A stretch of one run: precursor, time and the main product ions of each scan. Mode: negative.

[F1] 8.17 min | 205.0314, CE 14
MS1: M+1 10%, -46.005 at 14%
101.0346 45
103.0193 37
110.9833 9
111.0056 72
115.0176 100
119.0138 58
124.0149 34
125.0175 91
132.9930 69
134.0595 33
144.0394 24
146.0039 21
146.0238 29
148.8555 63
149.0680 39
161.0240 30
162.0544 64
189.0035 57

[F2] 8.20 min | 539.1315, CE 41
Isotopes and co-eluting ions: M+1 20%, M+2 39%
101.0209 100
103.0254 8
113.0224 31
115.0333 10
119.0323 44
119.0595 8
120.9747 14
125.0207 13
131.0265 14
133.0374 6
134.0209 6
141.0130 5
143.0363 5
154.0459 6
155.0315 11
161.0014 4
161.0437 37
163.0518 7
178.1909 6
179.0516 21
184.0105 6
221.0611 19
221.0947 4
227.0611 8
242.9290 7
296.0453 4
299.0061 7
322.9853 6
324.0701 6
343.1079 4
346.0484 5
383.1045 10
430.2049 5
447.9940 5
475.0686 7
499.0038 4

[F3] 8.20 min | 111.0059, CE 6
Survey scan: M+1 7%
110.9858 66
111.0051 100

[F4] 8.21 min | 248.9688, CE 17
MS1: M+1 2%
106.8445 2
118.9972 5
124.0376 3
131.0518 7
133.0103 2
146.0396 2
164.0108 4
175.0258 1
217.9726 2
235.9829 4
248.9683 100

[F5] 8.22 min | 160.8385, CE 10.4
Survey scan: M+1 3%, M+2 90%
107.0330 13
118.0078 8
118.0256 26
121.0242 13
127.8673 23
134.0378 6
134.9722 8
160.8359 100

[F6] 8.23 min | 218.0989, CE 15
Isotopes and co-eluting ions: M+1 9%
100.0374 5
101.0204 6
109.0280 5
115.0587 5
115.0746 8
121.0624 4
123.8980 3
124.0381 7
131.9037 10
140.0315 11
142.0529 4
146.0795 44
147.0815 14
147.8937 5
162.0212 5
166.8401 4
166.8623 36
167.8554 3
168.8578 12
172.0580 6
173.0457 5
174.0726 5
174.1011 10
175.0365 9
175.0580 4
176.8918 5
190.0387 3
199.8290 7
201.8027 8
201.8304 100
202.0600 7
202.8019 5
202.8278 3
203.8278 27
205.1055 4
218.1012 12

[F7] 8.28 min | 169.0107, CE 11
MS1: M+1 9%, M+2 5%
107.0083 20
123.0049 6
124.0150 17
124.9952 9
125.0219 100
125.0485 1
126.0199 6
132.8649 12
134.8618 45
134.9533 2
136.8598 11
145.0357 2
154.9444 10
169.0124 25

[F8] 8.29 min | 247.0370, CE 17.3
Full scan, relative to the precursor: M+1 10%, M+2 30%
111.0041 100
111.0457 10
113.0211 23
119.0144 94
154.9891 11
160.8380 18
161.0195 23
169.0103 34
171.0167 42
210.9662 25
211.0775 34
212.9609 47
219.0275 10
226.9933 24

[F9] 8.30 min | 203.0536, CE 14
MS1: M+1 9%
101.9458 36
111.0066 81
111.0275 21
112.9997 28
114.0302 19
118.0210 34
123.0438 37
125.0203 100
130.0463 53
141.0175 61
144.0406 19
160.0442 31
167.0303 22
168.8531 17
173.0001 22
175.0534 62
184.8569 41
185.0400 33

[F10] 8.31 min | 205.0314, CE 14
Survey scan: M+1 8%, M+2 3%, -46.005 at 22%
101.0023 26
101.0216 61
110.9868 41
113.0211 31
118.0131 25
120.0388 77
125.0222 100
126.9993 77
131.0290 27
133.9661 31
144.0410 58
146.0236 92
150.0304 32
162.0191 56
163.0713 18
178.0631 9
190.9905 64
191.9733 16
200.2446 20

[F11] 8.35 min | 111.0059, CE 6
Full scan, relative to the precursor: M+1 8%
111.0029 100

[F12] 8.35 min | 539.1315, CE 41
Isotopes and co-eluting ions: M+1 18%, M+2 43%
101.0200 100
107.0317 20
110.0682 12
113.0219 50
119.0296 53
125.0213 35
133.0197 25
143.0174 27
143.0314 18
161.0582 26
167.0665 24
168.0035 16
173.0735 17
175.9899 13
179.0392 18
179.0531 27
191.0158 18
195.0442 16
196.9795 24
202.0465 11
208.0331 15
221.0370 16
221.0617 46
222.0681 12
223.0654 14
227.0301 14
256.1501 13
263.0714 33
281.9720 12
315.9849 11
368.0621 19
383.1125 19
384.1194 14
404.0382 15
428.0482 12
505.1450 21

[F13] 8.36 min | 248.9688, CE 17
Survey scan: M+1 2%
101.0210 6
113.0581 2
114.9583 1
117.0159 2
118.0352 3
119.0144 6
122.0298 3
125.0447 4
128.0397 2
133.0575 2
134.0353 2
150.0179 4
159.0018 1
162.0148 1
163.9798 2
178.9819 2
189.0123 1
189.9865 4
213.0805 1
217.0993 1
232.9866 2
245.8622 1
248.9679 100

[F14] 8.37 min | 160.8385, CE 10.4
118.0133 20
118.0267 100
118.9510 10
119.0058 40
119.0472 69
142.9963 23
145.8925 23
160.8385 94

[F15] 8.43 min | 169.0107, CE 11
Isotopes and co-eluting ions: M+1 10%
109.0149 14
111.0053 10
122.9972 16
124.0018 39
124.0138 32
125.0217 91
125.1303 4
125.9964 6
126.0277 6
127.0258 13
132.8367 7
132.8533 16
134.8612 100
136.8622 17
142.9884 28
155.9870 11
169.0118 34

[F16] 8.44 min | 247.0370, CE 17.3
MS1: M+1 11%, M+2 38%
105.0671 20
110.0243 15
111.0058 75
112.0741 100
112.9100 15
113.0549 42
129.9908 28
132.0397 38
132.9973 10
135.0095 11
146.0438 9
155.9476 10
160.0443 32
162.0635 21
162.8341 23
173.9926 25
189.8276 35
189.9715 40
200.9972 9
210.9668 40
213.0787 21
215.9878 12
228.9912 26
230.9502 22
233.0663 18

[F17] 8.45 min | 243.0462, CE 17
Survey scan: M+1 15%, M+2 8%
106.0039 3
107.0102 6
108.0057 5
109.0638 3
115.0842 11
117.0619 11
120.0117 2
121.0279 5
121.0626 3
123.0072 7
124.0131 100
125.0212 44
126.0473 2
128.0300 6
132.0623 6
141.0336 4
143.0339 3
150.9957 2
155.0792 8
156.9930 3
168.0017 15
169.0106 52
170.0151 8
172.9820 5
175.0534 3
182.1025 4
200.0401 3
201.0507 7
204.0000 6
215.8444 7
226.0669 5
226.1024 4
227.0506 2
231.0614 3
237.0434 3
243.0458 48

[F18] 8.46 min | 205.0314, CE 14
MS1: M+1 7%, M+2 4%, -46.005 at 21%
110.9872 49
111.0020 38
117.0163 45
119.0476 93
121.0509 57
121.0663 26
125.0173 37
125.0442 34
126.9990 51
127.8626 13
144.0352 34
147.0344 29
148.0492 89
150.0935 38
150.8663 36
152.0759 61
160.9307 36
161.0469 28
162.0152 79
162.0327 100
179.0331 48
192.0408 28

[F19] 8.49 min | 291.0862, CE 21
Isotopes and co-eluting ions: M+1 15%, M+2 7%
112.0463 24
115.0207 30
115.0700 33
117.9694 30
125.0682 25
130.0463 12
130.0861 22
131.0420 25
132.9772 21
135.1127 23
135.9811 32
136.9868 100
141.0381 31
151.0754 50
153.0891 64
157.0447 26
159.0421 19
162.0148 19
183.0340 16
185.0629 77
186.0270 18
186.0653 18
199.8866 18
203.0464 12
203.0693 17
204.0347 12
205.0057 15
218.0135 19
228.8963 24
230.9874 40
245.9387 15
246.0873 13
249.1215 16
273.0721 15
274.9868 12
275.0668 22

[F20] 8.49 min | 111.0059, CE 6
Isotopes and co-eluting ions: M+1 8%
111.0061 100
111.4055 8

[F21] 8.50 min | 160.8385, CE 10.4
114.0114 6
118.0285 14
119.0179 12
119.0469 20
134.0193 10
142.8842 15
144.0045 4
144.0609 21
160.8387 100

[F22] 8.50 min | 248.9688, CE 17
103.0543 1
116.0169 2
118.0472 2
123.0012 3
125.0562 2
127.0421 2
137.0564 3
138.0608 2
149.0382 2
150.0224 4
153.0306 1
155.0587 2
157.0278 2
186.9416 1
207.0698 1
248.9686 100

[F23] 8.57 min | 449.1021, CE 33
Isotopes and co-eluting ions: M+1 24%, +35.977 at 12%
101.0209 23
107.0102 5
108.0184 19
113.0211 4
121.0433 6
123.0434 46
137.0203 92
138.0231 8
143.0298 5
150.0281 6
150.9880 4
151.0005 4
151.0344 5
152.0050 33
153.0175 10
165.0515 7
166.0246 5
167.0309 100
168.0353 8
169.0340 4
195.0212 4
204.0343 4
224.0808 6
230.9965 5
255.1215 8
255.1419 4
259.0197 6
259.0549 4
271.0219 5
281.0626 15
282.0577 6
295.1115 4
313.1504 7
315.9727 4
316.0150 17
361.9884 4

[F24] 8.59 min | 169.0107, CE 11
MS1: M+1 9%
124.0119 30
125.0214 100
125.1458 1
126.0267 4
132.8676 4
134.8606 51
136.9331 15

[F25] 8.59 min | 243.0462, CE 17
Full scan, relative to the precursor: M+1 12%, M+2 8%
107.0102 16
113.0211 5
114.0519 8
117.0618 4
119.0293 16
123.0043 13
124.0141 100
125.0194 50
127.0971 9
128.0352 6
129.0598 5
139.0358 7
139.1012 7
143.0636 5
149.9935 4
150.9953 6
152.9833 8
153.0221 6
154.0186 6
163.0268 7
168.0026 34
168.9798 4
169.0097 56
170.0108 15
171.1093 5
179.1077 6
182.0414 4
183.9963 5
196.0036 7
198.0842 6
199.0709 6
201.0121 9
201.0506 17
217.0060 7
226.0657 10
243.0471 75

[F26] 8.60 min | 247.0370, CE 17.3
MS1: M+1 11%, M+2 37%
109.0222 17
111.0064 83
111.0568 10
111.1227 11
112.0361 50
113.0145 46
113.0598 82
114.0221 84
115.0366 100
118.9114 32
119.0100 36
125.0212 57
127.0344 41
130.0454 25
137.0199 8
154.9407 44
157.0584 40
157.0855 13
161.0116 28
165.0515 14
168.0773 11
174.0598 73
175.0120 16
188.9910 23
196.9550 8
200.9923 34
204.1342 21
204.9781 36
205.0735 15
228.9910 75
230.0092 34
230.0305 25

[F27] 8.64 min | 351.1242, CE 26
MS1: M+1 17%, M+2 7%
100.0114 13
101.0206 97
102.0233 10
103.0016 4
111.0118 3
113.0204 29
119.0138 13
125.0221 12
130.0463 4
131.0770 19
132.0073 10
135.0432 9
144.9898 14
146.0517 9
148.9065 5
151.0584 6
153.0182 25
159.0196 24
161.0025 5
161.0236 12
161.0427 8
167.0307 4
175.0488 4
181.0517 7
199.9915 10
207.0831 100
208.0291 8
208.0833 7
209.0589 5
210.0733 4
232.0947 11
251.1094 11
261.9339 9
284.9951 7
295.1317 20
323.0554 4

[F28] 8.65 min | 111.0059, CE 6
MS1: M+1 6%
111.0055 100

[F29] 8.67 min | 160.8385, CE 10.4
109.0077 8
118.0263 92
119.0460 50
119.9311 13
122.0375 23
134.0323 30
142.9965 26
143.0465 28
145.8882 37
160.8400 100

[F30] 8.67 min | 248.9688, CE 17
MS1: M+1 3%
113.0543 2
118.9873 3
121.0299 2
126.0589 1
160.0353 7
160.0617 1
160.9927 2
162.0194 2
175.0594 1
203.0262 2
214.0014 1
230.9872 1
231.0137 1
248.9678 100

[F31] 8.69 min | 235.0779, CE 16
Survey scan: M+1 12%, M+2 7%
100.0117 13
103.0368 39
111.0028 38
116.0319 15
117.0293 13
123.0400 8
129.0144 44
136.0707 25
137.0717 14
138.0518 6
148.9664 15
149.0212 15
150.0225 8
158.8930 9
158.9327 5
159.0150 13
163.1869 4
164.0689 20
166.0865 8
170.9663 12
174.0230 6
174.0552 7
189.9908 5
194.0825 10
199.0914 8
200.0949 12
201.7978 8
201.8227 16
207.1268 19
208.0180 8
209.0085 5
214.9110 27
216.8788 5
217.0241 6
218.8800 12
235.0764 100

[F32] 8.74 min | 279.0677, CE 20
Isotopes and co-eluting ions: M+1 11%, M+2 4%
100.0465 11
101.0219 62
102.0198 5
107.0463 5
109.0287 5
111.0063 100
112.0073 14
112.9808 5
113.0211 4
116.0102 4
117.0074 4
118.0464 13
119.0138 6
125.0211 16
136.9810 6
143.0312 49
145.0037 7
151.0564 4
154.9943 5
161.0194 8
165.0500 10
169.0070 5
177.0343 7
190.9711 6
192.0268 5
192.1328 5
195.0638 4
203.0859 4
212.9941 4
214.0371 6
219.1003 5
229.0276 6
238.0426 14
242.9065 4
253.0222 4
260.9128 9

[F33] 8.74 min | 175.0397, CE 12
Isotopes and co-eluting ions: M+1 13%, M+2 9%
101.0027 11
103.0175 2
104.0196 4
113.0590 11
118.9986 3
119.0108 5
120.0079 2
122.0183 3
129.0144 10
130.9652 3
132.9893 7
134.0327 3
134.9720 3
136.0379 3
136.9319 7
138.9082 3
138.9297 9
148.0367 6
159.8561 7
175.0387 100

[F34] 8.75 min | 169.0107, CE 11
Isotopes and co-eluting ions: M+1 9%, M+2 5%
107.0066 7
110.9954 3
124.0144 16
125.0217 100
125.0683 2
126.0252 11
128.0244 2
134.8347 4
134.8612 16
136.8598 4
136.9332 15
140.0267 6
142.9756 3

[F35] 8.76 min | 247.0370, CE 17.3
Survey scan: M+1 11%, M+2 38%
105.0311 35
106.0403 52
108.0210 33
111.0052 100
113.0214 99
113.0544 37
115.0027 56
115.0190 32
118.0283 49
119.0105 16
127.0696 61
128.8895 36
149.0595 17
162.0061 38
163.0357 39
166.0012 37
174.0399 34
175.0163 61
177.0817 30
178.9702 46
189.8279 15
204.0399 79
205.8699 34
207.0565 31
208.9781 42
247.0381 81

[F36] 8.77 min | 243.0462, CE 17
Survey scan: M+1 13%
107.0133 20
111.0078 9
112.0239 12
112.0349 6
113.0211 2
118.0245 9
123.0017 13
124.0125 100
125.0218 25
126.0199 4
129.1033 3
139.0368 9
140.0679 5
140.9844 7
150.9915 5
153.0498 7
155.0798 9
161.0191 7
165.0381 4
168.0033 10
168.0307 5
168.0893 7
169.0105 71
173.0633 15
183.0689 5
199.0682 9
199.1067 6
200.9924 4
201.0514 14
201.1108 3
207.9879 3
208.9530 4
216.9980 4
218.0398 3
225.1077 8
243.0457 35

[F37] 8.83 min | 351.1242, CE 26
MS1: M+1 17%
100.0320 12
100.0461 23
101.0220 100
103.0001 43
111.0017 19
112.0376 42
113.0168 12
114.0265 17
119.0174 10
125.0202 19
126.0162 11
130.0465 42
136.0301 12
142.0481 43
143.0298 9
143.8974 12
153.0166 11
153.0514 13
154.0482 16
159.0773 12
161.0425 15
169.0070 9
174.0322 24
187.0942 27
190.0688 21
192.0229 15
192.0466 18
201.1110 12
207.0681 23
207.0810 46
217.0070 11
219.0368 16
264.0616 10
283.9853 10
295.1330 13
335.2475 10

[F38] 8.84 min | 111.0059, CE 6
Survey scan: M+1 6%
110.9723 22
111.0064 100

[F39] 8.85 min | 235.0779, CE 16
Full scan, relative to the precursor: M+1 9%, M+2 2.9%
103.0354 21
107.0487 11
109.0592 15
111.0054 20
111.9943 18
123.0281 15
124.0110 16
129.0143 24
130.0225 10
133.0379 13
136.9873 14
138.0518 7
141.0132 4
147.0048 4
147.0217 14
148.0029 7
148.0367 24
148.0614 2
178.8608 17
190.0435 19
192.1393 3
202.9370 5
207.9893 10
214.9006 9
216.8477 5
216.8998 13
217.0328 9
217.0993 6
235.0756 100

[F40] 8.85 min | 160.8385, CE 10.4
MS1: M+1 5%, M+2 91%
117.0769 2
118.0277 34
119.0100 15
119.0404 8
133.0137 7
145.0098 10
147.0386 2
160.8390 100

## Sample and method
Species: Homo sapiens
Instrument: Agilent 6550 QTOF
Sample: material: follicular fluid; method: HILIC negative mode; clinical group: unexplained infertility; fertility status: UI; sample source: Follicular fluid
Project: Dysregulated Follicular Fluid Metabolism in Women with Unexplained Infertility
